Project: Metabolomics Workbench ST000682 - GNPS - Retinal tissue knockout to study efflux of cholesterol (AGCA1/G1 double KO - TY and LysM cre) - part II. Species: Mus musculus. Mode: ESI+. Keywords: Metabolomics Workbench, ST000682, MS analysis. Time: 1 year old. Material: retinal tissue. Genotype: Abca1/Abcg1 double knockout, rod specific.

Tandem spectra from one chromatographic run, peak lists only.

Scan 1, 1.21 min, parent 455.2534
tall (33-100%) at m/z 59.063, 424.344, 455.252.
medium (8-33%) at m/z 119.085, 325.235, 337.214, 424.235.
short (0-8%) at m/z 239.145, 272.262, 273.182, 317.113, 337.184, 337.235, 351.102.

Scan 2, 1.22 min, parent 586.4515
tall (33-100%) at m/z 301.141, 385.276, 526.296, 544.341, 586.453.
medium (8-33%) at m/z 133.088, 184.074, 415.253.
short (0-8%) at m/z 177.114, 471.272, 544.397, 562.268, 569.432, 579.309.

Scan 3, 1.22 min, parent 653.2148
tall (33-100%) at m/z 301.142, 385.275, 526.295, 544.341, 586.451, 653.218.
medium (8-33%) at m/z 59.062, 184.074, 415.253, 452.173, 569.428, 579.286, 586.359.
short (0-8%) at m/z 177.114.

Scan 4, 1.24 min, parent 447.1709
tall (33-100%) at m/z 191.182, 233.190, 249.104, 251.200, 268.235, 327.076, 327.199.
medium (8-33%) at m/z 159.116, 174.991, 175.136, 249.189, 277.222, 327.025, 327.260.

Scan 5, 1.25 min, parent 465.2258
tall (33-100%) at m/z 405.169, 465.226.
medium (8-33%) at m/z 191.180, 251.202, 268.179, 268.227, 327.079, 447.338.
short (0-8%) at m/z 233.042, 249.119, 253.202, 310.224, 447.206, 447.286.

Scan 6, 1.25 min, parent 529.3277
tall (33-100%) at m/z 184.073, 465.224, 520.342, 529.332.
medium (8-33%) at m/z 59.063, 327.079, 405.165, 503.241.
short (0-8%) at m/z 249.128, 251.205, 310.255, 388.287, 447.301, 502.337.

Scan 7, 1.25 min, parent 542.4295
tall (33-100%) at m/z 184.074, 465.226, 520.342, 529.328, 542.431.
medium (8-33%) at m/z 133.086, 251.198, 327.078, 371.231, 405.167, 503.232, 525.176, 525.395.
short (0-8%) at m/z 88.112.

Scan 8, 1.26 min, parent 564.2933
tall (33-100%) at m/z 465.224, 520.340, 525.186, 529.328, 542.427.
medium (8-33%) at m/z 133.065, 184.072, 371.230, 405.166, 413.196, 525.399, 542.351, 547.278, 564.300.

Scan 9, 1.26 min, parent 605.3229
tall (33-100%) at m/z 568.340.
medium (8-33%) at m/z 184.073, 605.320.
short (0-8%) at m/z 59.062, 520.331, 525.176, 542.324, 542.426, 550.322, 577.412.

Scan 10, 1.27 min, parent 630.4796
tall (33-100%) at m/z 568.340, 630.484.
medium (8-33%) at m/z 184.072, 605.325.
short (0-8%) at m/z 133.085, 177.113, 371.226, 459.279, 503.212, 520.346, 529.336, 542.427, 550.324, 564.274.

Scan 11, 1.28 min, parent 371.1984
tall (33-100%) at m/z 371.200.
medium (8-33%) at m/z 159.020, 215.084.
short (0-8%) at m/z 57.073, 59.063, 83.052, 147.078, 147.117, 249.165, 279.174, 297.241, 314.209, 319.168, 355.226.

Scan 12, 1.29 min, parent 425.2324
tall (33-100%) at m/z 371.199.
medium (8-33%) at m/z 133.064, 159.020, 215.084.
short (0-8%) at m/z 291.159, 319.165, 425.233.

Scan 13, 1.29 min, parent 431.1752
tall (33-100%) at m/z 371.199, 431.176.
medium (8-33%) at m/z 133.065, 159.019, 375.113, 425.348.
short (0-8%) at m/z 147.116, 215.083, 223.053, 243.020, 279.115, 291.160, 319.048, 425.236.

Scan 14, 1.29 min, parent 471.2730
tall (33-100%) at m/z 371.198, 431.175.
medium (8-33%) at m/z 119.086, 223.052, 375.110.
short (0-8%) at m/z 159.023, 215.083, 243.016, 279.116, 291.162, 319.048, 425.240, 425.336, 431.258.

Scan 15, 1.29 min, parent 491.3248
tall (33-100%) at m/z 371.202, 431.177, 491.324.
medium (8-33%) at m/z 184.076, 223.050, 319.048, 375.113, 471.166, 471.274.
short (0-8%) at m/z 335.179, 425.241, 425.322, 425.345, 471.327.

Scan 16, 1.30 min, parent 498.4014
tall (33-100%) at m/z 327.199, 371.201, 431.179, 491.328, 498.408.
medium (8-33%) at m/z 133.083, 177.111, 184.075, 375.112, 471.161, 481.370, 491.247.
short (0-8%) at m/z 425.222, 431.335.

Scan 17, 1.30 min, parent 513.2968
tall (33-100%) at m/z 327.199, 371.199, 431.176, 491.324, 498.393.
medium (8-33%) at m/z 59.062, 375.108, 471.169, 471.350, 481.369, 481.396, 498.295, 498.347, 498.419.

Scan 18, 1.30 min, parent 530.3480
tall (33-100%) at m/z 327.202, 371.200, 389.269, 431.178, 491.326, 498.401, 513.298, 530.346.
medium (8-33%) at m/z 59.062, 88.114, 425.240, 471.166, 481.380, 498.325.

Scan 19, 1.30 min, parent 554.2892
tall (33-100%) at m/z 389.271, 413.270, 431.174, 491.318, 498.401, 530.237, 530.330, 554.290.
medium (8-33%) at m/z 371.197, 513.287, 513.309, 530.282.
short (0-8%) at m/z 327.194, 513.444.

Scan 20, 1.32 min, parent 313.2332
tall (33-100%) at m/z 91.054, 149.023.
medium (8-33%) at m/z 205.087, 313.236.
short (0-8%) at m/z 55.057, 59.060, 121.026, 125.060, 133.099, 139.117, 149.140, 183.104, 239.070, 247.151.

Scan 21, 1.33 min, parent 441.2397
tall (33-100%) at m/z 59.062, 149.023, 249.115, 400.342.
medium (8-33%) at m/z 119.084, 133.063, 205.080, 313.155, 313.230, 313.284, 400.244, 400.298, 400.386, 441.239.

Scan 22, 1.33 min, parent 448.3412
tall (33-100%) at m/z 431.177, 448.345.
medium (8-33%) at m/z 223.053, 249.116, 375.112, 400.341.
short (0-8%) at m/z 149.024, 215.141, 271.205, 279.114, 319.053, 400.231, 441.228, 441.260.

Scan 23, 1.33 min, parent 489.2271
tall (33-100%) at m/z 431.173, 448.340.
medium (8-33%) at m/z 59.063, 119.086, 223.051, 375.112, 400.345, 489.224.
short (0-8%) at m/z 120.089, 279.117, 319.050, 335.182, 416.214, 472.270.

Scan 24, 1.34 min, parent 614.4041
tall (33-100%) at m/z 590.427.
medium (8-33%) at m/z 431.179, 448.346, 489.237, 501.303, 573.400, 590.316, 614.403.
short (0-8%) at m/z 88.114, 133.085, 247.204, 291.227, 375.118, 400.343.

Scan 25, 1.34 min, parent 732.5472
tall (33-100%) at m/z 732.551.
medium (8-33%) at m/z 547.335, 590.425, 722.503.
short (0-8%) at m/z 133.085, 177.111, 221.137, 291.232, 431.175, 448.344, 501.293, 573.403, 614.403, 705.484.

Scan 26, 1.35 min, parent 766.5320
tall (33-100%) at m/z 732.549.
medium (8-33%) at m/z 547.333, 722.509, 766.534.
short (0-8%) at m/z 133.084, 177.112, 573.400, 590.430, 614.411.

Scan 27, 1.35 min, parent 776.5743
tall (33-100%) at m/z 732.548, 776.577.
medium (8-33%) at m/z 547.334, 591.355, 722.506, 766.533.
short (0-8%) at m/z 133.085, 177.113, 590.425, 749.503.

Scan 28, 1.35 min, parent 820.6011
tall (33-100%) at m/z 732.546, 776.578, 820.606.
medium (8-33%) at m/z 591.362, 722.505, 766.529.
short (0-8%) at m/z 133.086, 177.111, 547.335, 590.423, 635.385, 759.553.

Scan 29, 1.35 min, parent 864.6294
tall (33-100%) at m/z 732.550, 776.576, 820.601, 864.629.
medium (8-33%) at m/z 591.362, 635.387, 766.540.
short (0-8%) at m/z 133.086, 177.114, 547.339, 679.406, 722.513.

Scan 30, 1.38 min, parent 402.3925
tall (33-100%) at m/z 332.335, 383.331, 402.396.
medium (8-33%) at m/z 133.062, 301.140, 366.260, 383.279.
short (0-8%) at m/z 240.266, 301.155, 309.202, 311.269, 332.215, 332.240, 383.216.

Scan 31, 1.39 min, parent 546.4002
tall (33-100%) at m/z 184.073, 496.337, 546.401.
medium (8-33%) at m/z 133.085, 381.299, 402.396, 403.237, 454.376, 518.299, 518.328, 529.378.
short (0-8%) at m/z 291.233, 383.333, 437.354.

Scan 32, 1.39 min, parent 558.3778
tall (33-100%) at m/z 496.340, 529.375, 546.403.
medium (8-33%) at m/z 184.073, 291.230, 518.321.
short (0-8%) at m/z 133.087, 209.117, 247.207, 381.302, 402.392, 403.234, 454.378, 558.370.

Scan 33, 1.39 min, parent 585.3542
tall (33-100%) at m/z 496.342, 529.372, 546.402, 585.353.
medium (8-33%) at m/z 59.063, 184.075, 291.234, 403.236, 518.331, 558.418.
short (0-8%) at m/z 171.151, 381.303, 518.290, 558.383.

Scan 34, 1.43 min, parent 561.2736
tall (33-100%) at m/z 358.371, 485.349, 502.371, 547.405.
medium (8-33%) at m/z 184.073, 185.081, 291.231, 329.160, 451.171, 502.305, 530.381, 547.267, 547.289, 547.349.

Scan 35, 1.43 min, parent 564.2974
tall (33-100%) at m/z 119.086, 502.381, 547.263, 564.294.
medium (8-33%) at m/z 133.065, 279.124, 358.365, 451.162, 485.350, 530.379, 547.374, 547.401, 561.283, 561.397.

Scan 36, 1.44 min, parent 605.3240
tall (33-100%) at m/z 547.271, 605.320.
medium (8-33%) at m/z 59.063, 279.122, 358.369, 413.197, 451.160, 485.345, 502.370, 547.398, 561.397, 564.190, 564.289.
short (0-8%) at m/z 561.299.

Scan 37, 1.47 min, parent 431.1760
tall (33-100%) at m/z 425.213, 431.173.
medium (8-33%) at m/z 365.192, 393.316.
short (0-8%) at m/z 149.021, 223.047, 239.147, 279.110, 375.114, 391.288, 410.347, 410.367, 425.293, 425.346.

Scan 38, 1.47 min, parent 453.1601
tall (33-100%) at m/z 425.217, 431.172.
medium (8-33%) at m/z 223.052, 365.191, 375.119, 410.345, 453.164.
short (0-8%) at m/z 239.146, 273.179, 319.052, 393.320, 410.240, 425.348, 431.307.

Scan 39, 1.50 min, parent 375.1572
tall (33-100%) at m/z 157.099, 189.127, 361.179.
medium (8-33%) at m/z 133.065, 142.078, 164.078, 173.056, 225.089, 273.182, 303.184, 361.278, 375.157.
short (0-8%) at m/z 285.175, 339.182.

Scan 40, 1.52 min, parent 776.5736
tall (33-100%) at m/z 556.443, 732.550, 776.577.
medium (8-33%) at m/z 371.228, 547.331.
short (0-8%) at m/z 133.085, 177.112, 591.353, 715.525.

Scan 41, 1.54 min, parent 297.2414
tall (33-100%) at m/z 133.066, 149.023, 150.027, 189.128, 235.167.
medium (8-33%) at m/z 121.029, 149.134, 205.089, 206.084, 235.061, 235.149, 280.161.
short (0-8%) at m/z 122.031, 280.177.

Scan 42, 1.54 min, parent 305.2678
tall (33-100%) at m/z 149.022, 150.028, 235.167.
medium (8-33%) at m/z 133.064, 179.106, 189.128, 200.171, 206.093, 235.193, 280.162, 288.223, 297.200, 297.236, 297.252.

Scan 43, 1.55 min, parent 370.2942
tall (33-100%) at m/z 157.101, 314.342.
medium (8-33%) at m/z 142.078, 367.198.
short (0-8%) at m/z 121.063, 203.106, 203.142, 227.127, 279.232, 297.248, 353.262, 367.258, 367.290, 370.294.

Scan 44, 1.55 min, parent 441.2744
tall (33-100%) at m/z 157.102, 314.342.
medium (8-33%) at m/z 142.078, 203.143, 227.129.
short (0-8%) at m/z 59.062, 119.087, 141.072, 203.104, 297.241, 367.194, 367.221, 367.254, 370.289.

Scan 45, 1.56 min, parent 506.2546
tall (33-100%) at m/z 184.074, 496.343.
medium (8-33%) at m/z 478.329.
short (0-8%) at m/z 313.274.

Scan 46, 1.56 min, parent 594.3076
tall (33-100%) at m/z 459.249, 512.419, 518.325.
medium (8-33%) at m/z 327.202, 495.388, 496.336, 594.308.
short (0-8%) at m/z 146.983, 159.064, 313.274, 381.300.

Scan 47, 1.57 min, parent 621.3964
tall (33-100%) at m/z 459.250, 512.415, 518.323, 621.400.
medium (8-33%) at m/z 327.201, 496.341, 518.377, 594.315.
short (0-8%) at m/z 313.274, 381.302, 478.263, 495.378, 495.395, 594.361.

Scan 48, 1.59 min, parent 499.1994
tall (33-100%) at m/z 426.357, 435.166, 499.195.
medium (8-33%) at m/z 183.041, 229.001, 358.366, 457.150, 477.218.
short (0-8%) at m/z 165.030, 250.984, 346.274, 379.108, 477.246, 477.370.

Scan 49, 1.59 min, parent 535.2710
tall (33-100%) at m/z 59.063, 426.358, 435.171, 477.220, 499.201, 499.349, 533.347, 535.266.
medium (8-33%) at m/z 229.003, 250.986, 346.272, 358.369, 379.113, 457.155.

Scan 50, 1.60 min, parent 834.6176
tall (33-100%) at m/z 688.522, 834.617.
medium (8-33%) at m/z 503.310, 635.388.
short (0-8%) at m/z 133.085, 177.112, 426.359, 499.202, 533.349, 535.273, 671.494.

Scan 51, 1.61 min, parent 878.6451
tall (33-100%) at m/z 834.615, 878.641.
medium (8-33%) at m/z 635.386, 688.516.
short (0-8%) at m/z 133.085, 177.112, 503.304, 679.415.

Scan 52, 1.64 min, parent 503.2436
tall (33-100%) at m/z 468.388, 473.346.
medium (8-33%) at m/z 283.176, 451.359, 473.265.
short (0-8%) at m/z 59.062, 503.239.

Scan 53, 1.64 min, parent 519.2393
tall (33-100%) at m/z 468.391, 473.345.
medium (8-33%) at m/z 283.175, 473.267, 503.251.
short (0-8%) at m/z 59.063, 104.108, 159.066, 451.349, 451.366, 460.251, 503.368, 519.236.

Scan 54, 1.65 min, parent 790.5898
tall (33-100%) at m/z 746.565, 790.590.
medium (8-33%) at m/z 547.333, 591.359, 600.471.
short (0-8%) at m/z 133.086, 177.112, 415.254, 583.444.

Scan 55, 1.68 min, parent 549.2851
tall (33-100%) at m/z 184.073, 510.355, 522.357.
medium (8-33%) at m/z 504.344, 549.287.
short (0-8%) at m/z 59.061, 437.197.

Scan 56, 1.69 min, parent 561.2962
tall (33-100%) at m/z 371.227, 556.443.
medium (8-33%) at m/z 522.355, 539.411, 561.296.
short (0-8%) at m/z 59.063, 133.086, 177.111, 510.355, 549.289, 556.273.

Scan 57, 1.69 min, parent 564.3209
tall (33-100%) at m/z 556.444.
medium (8-33%) at m/z 371.228, 510.356, 522.356, 539.417, 561.296, 561.395, 564.324.
short (0-8%) at m/z 88.113, 413.191, 549.286, 556.380.

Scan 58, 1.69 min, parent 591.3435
tall (33-100%) at m/z 556.443, 561.403, 591.344.
medium (8-33%) at m/z 59.063, 371.228, 522.358, 539.414, 547.265, 561.288, 564.324.
short (0-8%) at m/z 413.198, 510.355, 549.291, 561.312.

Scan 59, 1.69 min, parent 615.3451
tall (33-100%) at m/z 556.444, 591.341, 615.348.
medium (8-33%) at m/z 59.062, 371.229, 510.359, 522.355, 539.419, 561.301, 561.381, 561.410, 564.329.
short (0-8%) at m/z 413.192, 564.304.

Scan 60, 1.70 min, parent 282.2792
tall (33-100%) at m/z 150.026, 151.028, 152.030.
medium (8-33%) at m/z 57.073, 84.089, 131.074, 180.973, 198.990.
short (0-8%) at m/z 59.049, 127.086.

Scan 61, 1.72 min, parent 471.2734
tall (33-100%) at m/z 429.320.
medium (8-33%) at m/z 239.150, 407.337, 424.364.
short (0-8%) at m/z 119.087, 314.341, 429.238, 471.272.

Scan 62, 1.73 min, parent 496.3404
tall (33-100%) at m/z 429.318, 496.337.
medium (8-33%) at m/z 184.072, 239.148, 339.289, 407.339, 424.368, 480.317.
short (0-8%) at m/z 104.106, 314.353, 471.272, 478.324, 480.292, 480.348.

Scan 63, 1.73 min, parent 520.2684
tall (33-100%) at m/z 429.320, 496.342.
medium (8-33%) at m/z 119.086, 184.073, 339.289, 407.336, 424.365, 480.316, 503.249.
short (0-8%) at m/z 133.065, 239.150, 478.323, 496.438, 520.269.

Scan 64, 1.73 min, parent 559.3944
tall (33-100%) at m/z 532.339.
medium (8-33%) at m/z 146.982, 327.289, 429.319, 473.268, 496.335, 503.247.
short (0-8%) at m/z 59.064, 184.072, 407.342, 424.363, 471.273, 480.310, 520.249.

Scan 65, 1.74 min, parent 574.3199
tall (33-100%) at m/z 532.336, 557.299.
medium (8-33%) at m/z 119.086, 149.024, 205.086, 279.160, 327.291, 423.218, 429.319, 473.266, 496.335, 503.242, 559.395, 574.319.

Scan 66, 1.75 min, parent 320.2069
tall (33-100%) at m/z 171.017, 239.139, 303.181.
medium (8-33%) at m/z 121.014, 137.011, 155.017, 155.048, 163.071, 197.089, 237.096, 239.168, 239.200, 285.165.
short (0-8%) at m/z 189.165.

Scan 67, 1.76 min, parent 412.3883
tall (33-100%) at m/z 363.310, 385.295.
medium (8-33%) at m/z 195.122, 380.335.
short (0-8%) at m/z 59.062, 303.188, 385.184, 385.349, 395.262.

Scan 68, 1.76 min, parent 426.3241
tall (33-100%) at m/z 363.311, 385.292.
medium (8-33%) at m/z 195.122, 380.336, 409.342.
short (0-8%) at m/z 89.062, 133.087, 239.146, 240.149, 241.151, 303.177, 395.260, 409.275, 412.292.

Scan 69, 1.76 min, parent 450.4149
tall (33-100%) at m/z 363.311, 385.293, 426.361.
medium (8-33%) at m/z 88.113, 195.122, 240.152, 241.153, 380.335, 409.341, 426.205, 450.420.
short (0-8%) at m/z 239.145, 409.273, 412.288.

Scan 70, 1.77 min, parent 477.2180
tall (33-100%) at m/z 229.002, 435.169, 477.215.
medium (8-33%) at m/z 165.030, 183.040, 363.309, 379.108, 385.291, 426.360.
short (0-8%) at m/z 117.010, 147.019, 380.338, 417.152, 433.157.

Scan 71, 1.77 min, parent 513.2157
tall (33-100%) at m/z 435.167, 457.152, 499.198.
medium (8-33%) at m/z 229.003, 477.213, 513.212.
short (0-8%) at m/z 183.040, 184.072, 185.076, 250.982, 379.103, 393.180, 426.367, 491.232.

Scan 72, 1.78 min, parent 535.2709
tall (33-100%) at m/z 59.062, 457.152, 499.196, 535.268.
medium (8-33%) at m/z 250.986, 435.168, 477.220, 513.215, 513.424.
short (0-8%) at m/z 186.081, 228.999, 393.185, 496.391, 513.364.

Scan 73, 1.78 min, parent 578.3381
tall (33-100%) at m/z 457.151, 499.199, 535.269.
medium (8-33%) at m/z 88.113, 435.171, 477.210, 513.212, 513.236, 513.363, 513.415, 578.330.
short (0-8%) at m/z 228.998, 250.982, 518.254.

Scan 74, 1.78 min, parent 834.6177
tall (33-100%) at m/z 834.613.
medium (8-33%) at m/z 457.151, 499.197, 535.265, 635.385.
short (0-8%) at m/z 133.085, 177.111, 435.169, 477.212, 513.214, 513.416, 578.341, 578.443, 817.591.

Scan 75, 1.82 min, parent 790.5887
tall (33-100%) at m/z 746.564, 790.590.
medium (8-33%) at m/z 547.330, 591.356.
short (0-8%) at m/z 133.085, 177.111, 663.467.

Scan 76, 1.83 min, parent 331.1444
tall (33-100%) at m/z 220.127, 235.148, 254.249.
medium (8-33%) at m/z 272.259.
short (0-8%) at m/z 149.025, 150.026, 205.092, 223.151, 255.236, 272.203, 272.222, 299.121, 313.130, 314.146.

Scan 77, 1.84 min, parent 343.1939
tall (33-100%) at m/z 341.268.
medium (8-33%) at m/z 151.097, 220.126, 235.150, 319.284, 336.319, 341.092, 343.195.
short (0-8%) at m/z 139.004, 254.248, 302.146, 331.145, 331.212, 336.304.

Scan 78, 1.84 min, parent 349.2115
tall (33-100%) at m/z 341.268, 343.195, 349.213.
medium (8-33%) at m/z 151.099, 220.130, 235.147, 236.155, 302.139, 319.286, 336.315, 341.091.
short (0-8%) at m/z 221.130, 254.249, 343.276.

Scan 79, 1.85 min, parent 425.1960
tall (33-100%) at m/z 341.269, 343.198, 349.212, 425.202.
medium (8-33%) at m/z 235.150, 236.153, 254.245, 302.144, 319.288, 336.316, 341.096, 349.279, 361.200, 408.341.

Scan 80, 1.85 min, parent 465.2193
tall (33-100%) at m/z 235.147, 331.145, 341.271, 343.194, 349.215, 425.195.
medium (8-33%) at m/z 119.086, 197.074, 220.123, 281.109, 319.287, 408.344, 425.371, 465.220.

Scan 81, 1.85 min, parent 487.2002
tall (33-100%) at m/z 220.127, 235.150, 237.162, 331.148, 341.267, 343.198, 349.216, 425.200, 487.195.
medium (8-33%) at m/z 319.284, 408.339, 425.218, 425.360, 465.225.

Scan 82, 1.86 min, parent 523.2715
tall (33-100%) at m/z 184.074, 510.359.
medium (8-33%) at m/z 124.999, 327.290, 492.346, 523.272.
short (0-8%) at m/z 59.063, 433.273.

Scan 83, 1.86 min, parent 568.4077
tall (33-100%) at m/z 510.357.
medium (8-33%) at m/z 184.074, 568.410.
short (0-8%) at m/z 492.347, 523.268.

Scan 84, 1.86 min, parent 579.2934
tall (33-100%) at m/z 510.359.
medium (8-33%) at m/z 184.074, 301.142, 492.347, 568.414.
short (0-8%) at m/z 579.301.

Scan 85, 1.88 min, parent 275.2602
tall (33-100%) at m/z 220.122, 235.161.
medium (8-33%) at m/z 179.104, 204.091, 205.096, 205.108, 219.120.
short (0-8%) at m/z 57.075, 59.063, 107.070, 136.116, 172.990, 189.067, 203.083.

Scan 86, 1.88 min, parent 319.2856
tall (33-100%) at m/z 205.101, 220.122, 235.147, 235.170, 319.284.
medium (8-33%) at m/z 59.062, 151.097, 179.107, 189.068, 219.122, 257.229, 275.208, 275.233, 275.265.

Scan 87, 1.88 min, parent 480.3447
tall (33-100%) at m/z 229.004, 435.170, 480.347.
medium (8-33%) at m/z 165.030, 183.043, 220.126, 235.166, 379.102, 462.303.
short (0-8%) at m/z 125.001, 147.019, 275.145, 339.295, 379.122.

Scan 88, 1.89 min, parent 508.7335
tall (33-100%) at m/z 229.002, 435.169, 480.343.
medium (8-33%) at m/z 165.029, 181.027, 183.042, 184.076, 220.124, 235.164, 339.291, 462.298, 480.306.
short (0-8%) at m/z 319.282, 435.346.

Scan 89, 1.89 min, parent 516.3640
tall (33-100%) at m/z 435.170, 480.340, 516.365.
medium (8-33%) at m/z 183.044, 229.004, 339.291, 457.288, 480.311.
short (0-8%) at m/z 104.108, 165.032, 184.071, 235.159, 379.110, 462.292.

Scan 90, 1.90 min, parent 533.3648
tall (33-100%) at m/z 473.266, 474.268.
medium (8-33%) at m/z 327.289.
short (0-8%) at m/z 104.108, 146.982, 328.292.

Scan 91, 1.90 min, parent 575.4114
tall (33-100%) at m/z 474.268, 533.342, 575.414.
medium (8-33%) at m/z 473.266, 532.335.
short (0-8%) at m/z 297.243, 327.290, 328.294.
